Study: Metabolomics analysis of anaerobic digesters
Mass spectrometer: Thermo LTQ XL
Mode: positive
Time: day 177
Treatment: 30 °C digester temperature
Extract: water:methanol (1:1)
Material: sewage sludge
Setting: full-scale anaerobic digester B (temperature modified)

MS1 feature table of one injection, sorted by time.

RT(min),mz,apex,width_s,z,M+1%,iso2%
6.30,112.888,1.4e4,18,-,-,-
6.31,274.406,2.6e4,19,-,-,-
6.31,274.239,1.9e4,13,-,-,-
6.31,268.097,1.2e4,8,-,-,-
6.34,114.091,1.6e4,30,-,-,-
6.36,275.269,2.0e4,14,-,-,-
6.36,124.086,1.5e4,29,-,-,-
6.36,459.351,1.1e4,10,-,-,-
6.36,491.300,9.0e3,10,-,-,-
6.37,300.289,1.0e5,10,1,22,-
6.37,120.966,1.8e4,6,-,-,-
6.37,391.353,8.6e3,12,-,-,-
6.39,358.343,4.2e4,12,1,17,-
6.39,274.260,4.2e4,17,-,-,-
6.39,520.331,2.2e4,30,1,35,-
6.39,507.328,7.6e3,10,-,-,-
6.40,79.989,2.3e5,5,-,-,-
6.40,274.279,1.5e5,23,1,18,80
6.40,274.289,4.5e4,18,-,-,-
6.40,104.992,2.2e4,9,-,-,-
6.40,306.081,1.4e4,20,-,-,-
6.40,81.988,1.3e4,20,-,-,-
6.40,286.273,9.2e3,13,-,-,-
6.40,415.325,7.8e3,8,-,-,-
6.42,274.255,2.9e4,14,-,-,-
6.42,303.308,8.9e3,31,-,-,-
6.43,274.267,1.4e5,11,1,24,-
6.43,368.425,7.1e4,11,-,-,-
6.43,274.287,4.0e4,21,-,-,-
6.43,274.296,3.0e4,18,-,-,-
6.43,274.252,2.8e4,14,-,-,-
6.45,274.284,5.7e4,9,1,25,-
6.45,541.261,9.9e3,17,-,-,-
6.46,318.279,1.2e4,12,-,-,-
6.48,284.098,1.1e5,25,1,12,-
6.48,274.339,1.9e4,5,-,-,-
6.48,340.394,1.1e4,14,-,-,-
6.49,272.258,7.9e4,13,-,-,-
6.49,246.242,4.9e4,15,1,19,-
6.49,83.060,1.4e4,17,-,-,-
6.49,320.306,1.0e4,7,-,-,-
6.49,274.309,8.6e3,8,-,-,-
6.51,330.311,3.1e4,11,-,-,-
6.51,102.074,1.4e4,10,-,-,-
6.51,318.294,1.3e4,14,-,-,-
6.51,503.376,1.1e4,10,-,-,-
6.51,318.291,1.1e4,12,-,-,-
6.51,325.073,8.9e3,12,-,-,-
6.52,64.015,2.3e5,9,-,-,-
6.52,287.116,4.3e4,22,-,-,-
6.54,369.428,1.6e4,16,-,-,-
6.55,274.268,9.1e4,5,-,-,-
6.55,318.309,1.1e4,8,-,-,-
6.55,273.262,1.1e4,20,-,-,-
6.55,312.362,8.5e3,10,-,-,-
6.57,258.243,2.6e4,12,-,-,-
6.60,372.268,9.0e3,14,-,-,-
6.61,274.282,4.8e4,8,-,-,-
6.61,284.331,1.7e4,13,-,-,-
6.61,547.402,8.4e3,18,-,-,-
6.63,242.284,1.4e5,33,-,-,-
6.63,83.060,1.1e4,18,-,-,-
6.64,479.276,1.4e4,7,-,-,-
6.64,260.222,9.4e3,26,-,-,-
6.66,112.050,2.2e4,12,-,-,-
6.67,111.066,1.0e4,12,-,-,-
6.69,60.044,3.4e5,8,-,-,-
6.69,120.966,1.6e4,18,-,-,-
6.69,105.042,8.5e3,12,-,-,-
6.69,170.128,7.7e3,24,-,-,-
6.70,118.086,5.2e4,30,-,-,-
6.70,393.247,4.8e4,17,1,19,-
6.70,429.318,4.8e4,15,1,26,-
6.70,371.265,4.7e4,15,-,-,-
6.70,362.326,3.2e4,18,1,28,-
6.70,358.368,2.6e4,23,1,20,-
6.70,243.287,2.0e4,29,-,-,-
6.70,262.201,1.2e4,24,-,-,-
6.70,320.295,1.2e4,13,-,-,-
6.70,313.154,1.1e4,17,-,-,-
6.70,468.389,1.0e4,29,-,-,-
6.70,585.287,1.0e4,15,-,-,-
6.70,507.329,1.0e4,23,-,-,-
6.70,316.321,8.3e3,35,-,-,-
6.70,225.054,7.8e3,8,-,-,-
6.72,287.116,4.6e4,13,1,13,-
6.72,328.321,3.0e4,26,-,-,-
6.72,409.221,2.1e4,13,-,-,-
6.72,117.113,1.1e4,22,-,-,-
6.72,331.340,8.2e3,31,-,-,-
6.72,303.309,8.0e3,25,-,-,-
6.72,199.180,8.0e3,30,-,-,-
6.72,256.300,7.8e3,13,-,-,-
6.72,357.355,7.6e3,7,-,-,-
6.73,79.989,3.0e5,8,-,-,-
6.73,564.358,1.9e4,24,-,-,-
6.73,314.269,1.0e4,18,-,-,-
6.75,325.227,2.0e4,13,-,-,-
6.75,372.347,1.9e4,27,-,-,-
6.75,104.992,1.2e4,8,-,-,-
6.76,64.015,2.2e5,16,-,-,-
6.76,218.211,2.9e4,15,-,-,-
6.78,214.253,3.7e4,11,1,14,-
6.78,228.268,3.6e4,9,-,-,-
6.80,378.321,1.2e4,9,-,-,-
6.80,288.289,9.2e3,10,-,-,-
6.80,329.324,8.1e3,20,-,-,-
6.81,60.044,4.2e5,13,-,-,-
6.81,330.336,3.8e4,36,-,-,-
6.83,246.206,1.5e5,30,-,-,-
6.83,176.139,2.2e4,24,-,-,-
6.83,356.352,2.1e4,29,-,-,-
6.84,165.109,4.3e4,19,-,-,-
6.86,104.107,8.7e3,10,-,-,-
6.87,200.237,1.1e5,8,1,11,-
6.87,124.087,1.1e4,6,-,-,-
6.87,153.090,8.9e3,19,-,-,-
6.87,105.042,8.1e3,10,-,-,-
6.89,79.989,3.2e5,18,-,-,-
6.89,258.279,2.7e4,11,-,-,-
6.89,247.209,2.0e4,21,-,-,-
6.89,81.044,1.0e4,21,-,-,-
6.90,64.015,2.5e5,15,-,-,-
6.92,186.221,9.3e4,7,-,-,-
6.92,260.258,3.3e4,10,-,-,-
6.93,114.091,1.3e4,14,-,-,-
6.93,83.060,1.3e4,5,-,-,-
6.93,230.262,9.6e3,7,-,-,-
6.93,143.081,7.7e3,22,-,-,-
6.96,231.245,1.7e4,6,-,-,-
6.98,244.227,2.4e4,10,-,-,-
6.98,326.068,8.8e3,26,-,-,-
6.99,123.091,2.4e5,9,-,-,-
6.99,230.243,4.9e4,6,-,-,-
6.99,164.114,1.0e4,8,-,-,-
6.99,187.224,8.8e3,9,-,-,-
7.01,165.109,4.9e4,7,-,-,-
7.01,230.254,2.6e4,14,-,-,-
7.02,608.384,1.5e4,21,-,-,-
7.02,372.347,1.3e4,13,-,-,-
7.02,146.094,1.0e4,26,-,-,-
7.02,207.159,9.9e3,16,-,-,-
7.02,629.314,8.9e3,18,-,-,-
7.04,274.237,1.5e4,19,-,-,-
7.04,279.159,1.1e4,48,-,-,-
7.04,105.042,8.0e3,8,-,-,-
7.05,334.295,8.4e4,11,1,17,-
7.05,394.352,7.7e3,33,-,-,-
7.07,114.892,9.3e3,17,-,-,-
7.08,202.216,1.4e4,11,-,-,-
7.08,302.269,1.3e4,19,-,-,-
7.08,131.162,1.2e4,28,-,-,-
7.08,325.072,1.0e4,23,-,-,-
7.10,64.015,2.6e5,6,-,-,-
7.10,202.216,1.2e4,12,-,-,-
7.11,287.116,6.3e4,26,-,-,-
7.11,289.284,2.0e4,8,-,-,-
7.11,81.988,1.6e4,29,-,-,-
7.11,96.921,1.6e4,34,-,-,-
7.13,704.502,1.3e4,15,-,-,-
7.13,321.151,1.0e4,11,-,-,-
7.13,376.226,9.2e3,9,-,-,-
7.15,590.425,1.5e4,64,-,-,-
7.17,60.044,4.1e5,12,-,-,-
7.17,120.966,1.7e4,6,-,-,-
7.17,66.149,9.9e3,177,-,-,-
7.17,286.106,8.5e3,12,-,-,-
7.18,438.378,1.4e4,17,-,-,-
7.18,230.253,1.2e4,7,-,-,-
7.18,435.250,1.2e4,22,-,-,-
7.18,286.274,1.0e4,10,-,-,-
7.18,755.431,8.8e3,9,-,-,-
7.18,526.430,8.7e3,43,-,-,-
7.20,130.159,2.0e5,22,-,-,-
7.20,288.253,9.6e4,24,-,-,-
7.20,507.328,1.3e4,15,-,-,-
7.21,64.015,2.7e5,5,-,-,-
7.21,165.109,4.8e4,4,-,-,-
7.21,319.115,2.7e4,21,-,-,-
7.21,567.328,9.7e3,26,-,-,-
7.24,79.989,3.3e5,9,-,-,-
7.24,289.256,1.8e4,21,-,-,-
7.24,69.044,1.3e4,12,-,-,-
7.26,298.186,2.6e4,22,-,-,-
7.26,546.399,2.2e4,39,-,-,-
7.26,359.225,1.1e4,6,-,-,-
7.26,329.149,1.1e4,4,-,-,-
7.27,64.015,2.4e5,6,-,-,-
7.27,280.173,1.5e4,13,-,-,-
7.27,81.044,9.4e3,17,-,-,-
7.29,359.239,2.3e4,4,-,-,-
7.29,228.232,1.6e4,9,-,-,-
7.29,326.067,1.2e4,40,-,-,-
7.29,679.490,1.2e4,6,-,-,-
7.29,345.188,1.1e4,15,-,-,-
7.29,503.376,1.1e4,15,-,-,-
7.29,398.002,9.0e3,32,-,-,-
7.29,207.158,8.4e3,6,-,-,-
7.30,737.565,1.2e5,44,-,-,-
7.30,360.737,1.7e4,21,-,-,-
7.30,260.222,1.1e4,15,-,-,-
7.32,652.411,1.4e4,18,-,-,-
7.32,146.094,1.1e4,7,-,-,-
7.33,340.259,8.2e4,11,-,-,-
7.33,279.170,5.3e4,26,-,-,-
7.33,265.154,1.8e4,18,-,-,-
7.33,482.404,1.1e4,13,-,-,-
7.33,82.052,1.0e4,21,-,-,-
7.35,717.467,2.9e5,24,1,36,8
7.35,378.239,1.0e4,12,-,-,-
7.35,438.378,9.7e3,18,-,-,-
7.36,81.988,1.7e4,7,-,-,-
7.36,698.987,1.7e4,12,-,-,-
7.36,361.730,1.6e4,11,-,-,-
7.36,146.093,1.1e4,20,-,-,-
7.36,269.080,1.0e4,7,-,-,-
7.38,165.109,5.0e4,12,-,-,-
7.38,340.761,3.0e4,14,-,-,-
7.38,197.164,1.1e4,11,-,-,-
7.38,526.431,8.8e3,34,-,-,-
7.39,358.270,1.6e4,22,-,-,-
7.39,780.453,1.1e4,13,-,-,-
7.41,287.116,7.7e4,18,1,13,-
7.41,361.229,2.5e4,25,-,-,-
7.41,105.042,1.2e4,28,-,-,-
7.42,753.435,4.3e4,18,-,-,-
7.42,382.028,1.2e4,19,-,-,-
7.42,146.980,1.1e4,25,-,-,-
7.42,685.521,8.0e3,6,-,-,-
7.44,79.989,3.5e5,8,-,-,-
7.44,738.568,4.7e4,44,-,-,-
7.44,244.227,1.6e4,12,-,-,-
7.44,359.242,1.5e4,6,-,-,-
7.44,399.358,1.5e4,16,-,-,-
7.44,194.641,8.0e3,55,-,-,-
7.47,246.242,9.1e3,5,-,-,-
7.48,114.091,1.8e4,20,-,-,-
7.48,286.120,1.1e4,12,-,-,-
7.50,164.106,1.6e4,6,-,-,-
7.50,243.287,9.5e3,24,-,-,-
7.50,717.368,8.6e3,7,-,-,-
7.51,123.091,4.1e5,5,-,-,-
7.51,165.109,6.0e4,5,-,-,-
7.51,755.432,1.4e4,15,-,-,-
7.51,328.320,1.0e4,61,-,-,-
7.53,268.097,1.9e4,35,-,-,-
7.53,262.201,1.3e4,38,-,-,-
7.53,739.572,1.2e4,47,-,-,-
7.53,482.405,1.1e4,19,-,-,-
7.53,696.438,1.0e4,10,-,-,-
7.53,398.002,8.9e3,23,-,-,-
7.53,281.116,7.9e3,18,-,-,-
7.53,151.096,7.7e3,6,-,-,-
7.54,155.154,3.0e4,21,-,-,-
7.54,164.106,2.4e4,16,-,-,-
7.56,64.015,3.1e5,5,-,-,-
7.56,165.109,6.4e4,4,-,-,-
7.56,104.992,1.7e4,50,-,-,-
7.56,260.222,9.5e3,33,-,-,-
7.56,358.368,8.3e3,13,-,-,-
7.57,246.206,1.4e5,37,-,-,-
7.57,81.987,1.9e4,16,-,-,-
7.57,114.091,1.8e4,22,-,-,-
7.57,289.097,1.8e4,7,-,-,-
7.57,197.165,1.5e4,4,-,-,-
7.57,378.321,1.3e4,15,-,-,-
7.57,407.205,9.9e3,13,-,-,-
7.57,158.012,9.3e3,25,-,-,-
7.59,459.351,9.4e3,4,-,-,-
7.60,287.116,7.3e4,18,-,-,-
7.60,379.249,1.2e4,24,-,-,-
7.60,199.180,8.9e3,19,-,-,-
7.62,79.989,4.0e5,9,-,-,-
7.62,60.044,3.9e5,7,-,-,-
7.62,120.966,2.6e4,14,-,-,-
7.62,419.276,1.5e4,27,-,-,-
7.62,124.086,1.2e4,34,-,-,-
7.62,318.181,1.1e4,21,-,-,-
7.63,717.488,1.1e4,18,-,-,-
7.65,164.107,2.5e4,10,-,-,-
7.65,247.209,1.9e4,21,-,-,-
7.65,246.242,1.5e4,11,-,-,-
7.65,330.336,1.1e4,33,-,-,-
7.66,79.989,3.9e5,4,-,-,-
7.66,161.107,1.9e4,7,-,-,-
7.66,144.080,1.4e4,5,-,-,-
7.66,111.091,1.1e4,13,-,-,-
7.66,391.284,9.5e3,11,-,-,-
7.68,165.109,7.9e4,7,1,12,-
7.68,114.893,7.9e3,5,-,-,-
7.69,302.305,1.5e4,15,-,-,-
7.69,325.073,1.3e4,10,-,-,-
7.71,60.044,3.8e5,4,-,-,-
7.71,81.988,2.4e4,9,-,-,-
7.71,217.104,9.0e3,14,-,-,-
7.71,109.075,7.6e3,8,-,-,-
7.72,503.376,1.1e4,43,-,-,-
7.72,81.044,1.1e4,33,-,-,-
7.74,79.989,3.7e5,3,-,-,-
7.74,60.063,1.5e4,4,-,-,-
7.75,192.141,2.5e4,17,-,-,-
7.75,104.107,8.4e3,14,-,-,-
7.77,164.103,1.3e4,17,-,-,-
7.77,373.281,9.6e3,18,-,-,-
7.78,165.109,1.1e5,23,-,-,-
7.78,59.060,2.5e4,11,-,-,-
7.80,96.921,1.4e4,14,-,-,-
7.81,60.044,3.9e5,7,1,2,-
7.81,64.015,3.5e5,21,-,-,-
7.81,98.975,8.2e3,13,-,-,-
7.83,79.989,4.1e5,9,-,-,-
7.84,344.254,2.2e4,27,-,-,-
7.84,232.190,1.0e4,23,-,-,-
7.86,401.763,1.1e4,6,-,-,-
7.86,356.352,1.1e4,10,-,-,-
7.86,411.727,1.1e4,10,-,-,-
7.87,164.107,4.2e4,13,-,-,-
7.87,414.322,1.4e4,17,-,-,-
7.87,105.042,1.2e4,5,-,-,-
7.87,364.091,7.8e3,27,-,-,-
7.89,118.086,6.6e4,25,-,-,-
7.89,178.122,2.1e4,14,-,-,-
7.89,95.060,1.3e4,28,-,-,-
7.89,150.094,7.6e3,7,-,-,-
7.90,102.074,2.6e4,41,-,-,-
7.90,192.141,2.6e4,13,-,-,-
7.92,401.262,1.9e4,13,-,-,-
7.92,415.291,8.9e3,16,-,-,-
7.92,204.141,7.8e3,4,-,-,-
7.93,74.096,6.6e4,39,-,-,-
7.93,180.138,4.3e4,7,-,-,-
7.93,112.896,1.7e4,16,-,-,-
7.93,267.172,9.6e3,44,-,-,-
7.93,326.067,7.9e3,17,-,-,-
7.95,306.264,1.1e4,65,-,-,-
7.95,358.368,7.9e3,11,-,-,-
7.95,111.091,7.6e3,8,-,-,-
7.96,295.165,2.3e4,10,-,-,-
7.96,87.091,8.6e3,25,-,-,-
7.98,286.120,1.4e4,23,-,-,-
7.98,267.134,1.1e4,18,-,-,-
7.99,263.142,3.9e4,14,-,-,-
7.99,464.307,8.5e3,18,-,-,-
8.01,60.044,3.4e5,5,-,-,-
8.01,64.015,3.0e5,5,-,-,-
8.01,253.085,1.7e4,52,-,-,-
8.01,655.486,1.4e4,8,-,-,-
8.02,245.186,3.0e5,14,1,10,-
8.02,483.312,1.4e4,9,-,-,-
8.02,619.415,1.2e4,16,-,-,-
8.04,60.044,3.7e5,11,-,-,-
8.04,472.315,5.4e4,6,2,50,-
8.04,202.180,3.0e4,14,-,-,-
8.04,300.289,2.9e4,8,-,-,-
8.04,475.826,1.1e4,10,-,-,-
8.05,453.343,1.1e5,10,2,48,-
8.05,500.379,2.7e4,12,1,32,-
8.05,464.334,1.7e4,7,-,-,-
8.07,109.076,2.3e4,16,-,-,-
8.07,423.275,2.0e4,15,-,-,-
8.07,567.328,1.5e4,8,-,-,-
8.07,111.091,1.0e4,15,-,-,-
8.07,100.112,9.3e3,6,-,-,-
8.07,483.813,8.5e3,14,-,-,-
8.07,398.002,8.2e3,12,-,-,-
8.08,146.094,1.8e4,8,-,-,-
8.08,97.076,1.2e4,15,-,-,-
8.08,442.327,8.2e3,10,-,-,-
8.10,114.091,1.7e4,23,-,-,-
8.10,433.740,1.1e4,10,-,-,-
8.10,164.140,7.7e3,24,-,-,-
8.11,164.117,1.3e4,21,-,-,-
8.11,423.776,1.0e4,14,-,-,-
8.13,164.113,3.5e4,5,-,-,-
8.13,286.106,1.3e4,24,-,-,-
8.13,249.126,9.5e3,18,-,-,-
8.13,164.080,8.8e3,31,-,-,-
8.14,164.106,3.3e4,16,-,-,-
8.14,316.223,1.6e4,13,-,-,-
8.17,165.109,1.1e5,7,-,-,-
8.17,445.288,1.9e4,8,-,-,-
8.17,346.234,1.3e4,13,-,-,-
8.17,479.279,1.0e4,10,-,-,-
8.17,455.752,9.0e3,10,-,-,-
8.19,166.106,6.6e4,61,-,-,-
8.19,146.093,1.9e4,5,-,-,-
8.19,330.239,1.8e4,17,-,-,-
8.19,60.057,1.0e4,9,-,-,-
8.19,278.955,8.6e3,12,-,-,-
8.20,64.015,3.8e5,10,1,2,-
8.20,178.125,2.0e4,17,-,-,-
8.20,104.107,1.0e4,14,-,-,-
8.20,73.076,8.7e3,12,-,-,-
8.22,237.123,2.2e4,12,-,-,-
8.22,458.297,1.5e4,15,-,-,-
8.22,164.119,9.0e3,14,-,-,-
8.23,166.115,9.4e3,27,-,-,-
8.23,289.112,8.5e3,22,-,-,-
8.25,100.112,9.0e3,6,-,-,-
8.26,164.106,4.0e4,9,-,-,-
